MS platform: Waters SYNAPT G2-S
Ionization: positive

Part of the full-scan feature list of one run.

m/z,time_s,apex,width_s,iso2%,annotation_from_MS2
755.532,866,2.1e5,16,-,
740.518,866,1.4e5,21,12,
599.500,866,5.2e4,21,12,
778.473,866,1.8e4,16,-,
667.475,870,3.2e5,21,-,
766.533,870,1.9e5,21,13,
798.537,870,1.0e5,60,-,
744.550,870,8.4e4,30,-,C41H78NO8P [M+H]+
788.517,870,6.2e4,30,-,
625.515,870,4.7e4,18,15,
804.491,870,1.9e4,21,39,
565.564,870,1.5e4,21,-,
279.092,870,1.4e4,143,-,
760.581,873,9.0e5,48,10,PC 34:1; C42H82NO8P [M+H]+
770.565,873,8.5e4,30,17,
734.563,873,2.8e4,81,14,
782.509,873,1.4e4,69,-,
834.592,879,1.7e5,99,14,PC 40:6; C48H84NO8P [M+H]+
738.502,879,3.8e4,26,-,
434.234,879,2.6e4,18,-,
483.362,879,1.8e4,30,-,
597.484,879,1.5e4,14,-,
693.526,879,1.4e4,21,-,
619.285,879,1.3e4,18,-,
337.272,882,1.7e4,39,-,
552.400,887,7.2e4,43,10,LPC 20:0; C28H58NO7P [M+H]+
473.264,887,1.3e4,26,-,
531.267,887,1.2e4,26,-,
782.566,891,4.7e6,39,13,
808.581,891,1.1e6,39,-,
327.077,891,9.9e4,16,-,
663.451,896,1.8e6,16,9,
607.389,896,2.3e5,16,8,
685.432,896,1.6e5,16,10,
701.406,896,1.1e5,16,16,
495.264,896,1.1e5,16,6,
383.139,896,9.4e4,21,-,
439.202,896,7.8e4,16,-,
551.326,896,6.8e4,16,-,
804.548,900,2.9e6,18,-,
830.564,900,9.7e5,43,-,
820.521,900,6.9e5,30,17,
846.537,900,1.8e5,35,-,
745.474,900,9.6e4,18,13,
574.382,900,4.3e4,18,-,
776.517,900,4.0e4,18,-,
761.448,900,2.7e4,34,20,
771.490,900,2.6e4,18,-,
621.482,900,2.0e4,30,-,
812.538,900,1.9e4,18,-,
738.503,904,4.2e4,25,-,
724.494,904,2.1e4,13,-,
790.557,904,1.7e4,48,-,
597.485,904,1.5e4,21,-,
760.485,904,1.4e4,51,-,
746.562,904,1.3e4,78,-,
764.518,909,3.0e4,39,-,
623.500,909,1.2e4,56,-,
786.502,909,1.2e4,51,-,
786.596,912,2.7e5,43,11,PC 36:2; C44H84NO8P [M+H]+
578.411,912,6.9e4,23,-,
814.567,912,3.9e4,21,-,
820.579,912,2.7e4,56,-,
716.519,912,2.6e4,23,-,
838.555,912,1.7e4,34,-,
575.501,912,1.5e4,30,19,
467.203,912,1.4e4,21,-,
722.548,912,1.4e4,25,-,
483.177,912,1.2e4,21,-,
747.530,917,4.6e5,18,-,
725.517,917,1.9e5,14,-,
792.552,917,5.3e4,30,-,
791.556,917,4.4e4,13,-,
742.534,917,2.8e4,21,-,
818.565,917,2.2e4,26,-,
601.516,917,1.3e4,18,-,
684.200,921,1.2e6,18,49,
807.568,921,2.6e5,35,-,
704.510,921,1.3e5,18,-,
828.547,921,1.3e5,30,-,
659.478,921,8.6e4,13,-,
341.017,921,8.2e4,18,19,
355.068,921,4.8e4,18,21,
429.087,921,4.6e4,18,27,
281.050,921,1.7e4,21,-,
207.032,921,1.7e4,18,-,
221.084,921,1.6e4,18,-,
732.550,926,2.2e5,26,-,
730.534,926,1.1e5,21,-,
844.522,926,9.4e4,30,-,
371.161,926,1.3e4,21,-,
780.549,930,1.1e6,25,-,C42H80NNaO8P+
802.532,930,2.1e5,30,-,
643.282,930,1.7e5,21,-,
818.506,930,1.4e5,21,-,
785.583,930,1.3e5,21,-,
595.282,930,1.3e5,18,6,
621.298,930,1.2e5,18,-,
313.273,930,1.0e5,26,-,
623.313,930,6.3e4,21,7,
645.295,930,6.0e4,18,-,
824.550,930,4.8e4,46,-,
659.255,930,4.5e4,18,-,
537.280,930,4.3e4,21,7,
770.504,930,4.2e4,21,27,
665.264,930,3.4e4,18,-,
617.264,930,3.4e4,18,-,
563.295,930,3.4e4,16,-,
752.516,930,2.9e4,25,-,
555.290,930,2.8e4,26,-,
611.256,930,2.6e4,18,-,
768.490,930,2.2e4,25,-,
661.266,930,2.0e4,18,-,
681.238,930,1.9e4,18,-,
507.267,930,1.8e4,18,-,
639.287,930,1.4e4,18,-,
703.570,930,1.3e4,51,-,
449.264,930,1.2e4,12,-,
667.278,930,1.2e4,18,-,
743.460,930,1.2e4,43,-,
758.566,934,1.6e6,21,-,C42H81NO8P+
796.521,934,4.9e5,16,-,
756.550,934,2.7e5,21,-,
778.532,934,9.9e4,26,-,
848.535,934,8.2e4,21,-,
794.506,934,7.8e4,21,-,
339.288,934,7.5e4,26,-,
581.306,934,2.8e4,16,-,
565.311,934,2.6e4,26,-,
721.474,934,2.3e4,25,-,
737.448,934,1.8e4,16,-,
533.283,934,1.5e4,25,-,
808.505,934,1.3e4,21,-,
585.279,934,1.3e4,26,-,
603.290,939,1.1e5,26,16,
341.304,939,6.6e4,25,-,
361.272,939,3.7e4,26,-,
583.320,939,2.7e4,26,-,
475.279,939,1.9e4,21,-,
548.293,939,1.6e4,17,-,
269.226,939,1.3e4,26,-,
498.280,939,1.3e4,17,-,
526.311,942,2.4e4,17,-,
570.279,942,1.6e4,17,-,
546.279,942,1.4e4,17,-,
508.301,942,1.2e4,17,-,
814.335,956,2.5e4,17,-,
827.056,956,1.3e4,21,-,
808.747,956,1.2e4,26,-,
814.470,960,2.0e4,17,-,
814.537,960,1.5e4,26,-,
814.406,960,1.5e4,17,-,
808.843,960,1.4e4,21,-,
763.568,960,1.3e4,17,-,
808.945,960,1.3e4,21,-,
808.692,960,1.3e4,21,-,
814.270,960,1.3e4,17,-,
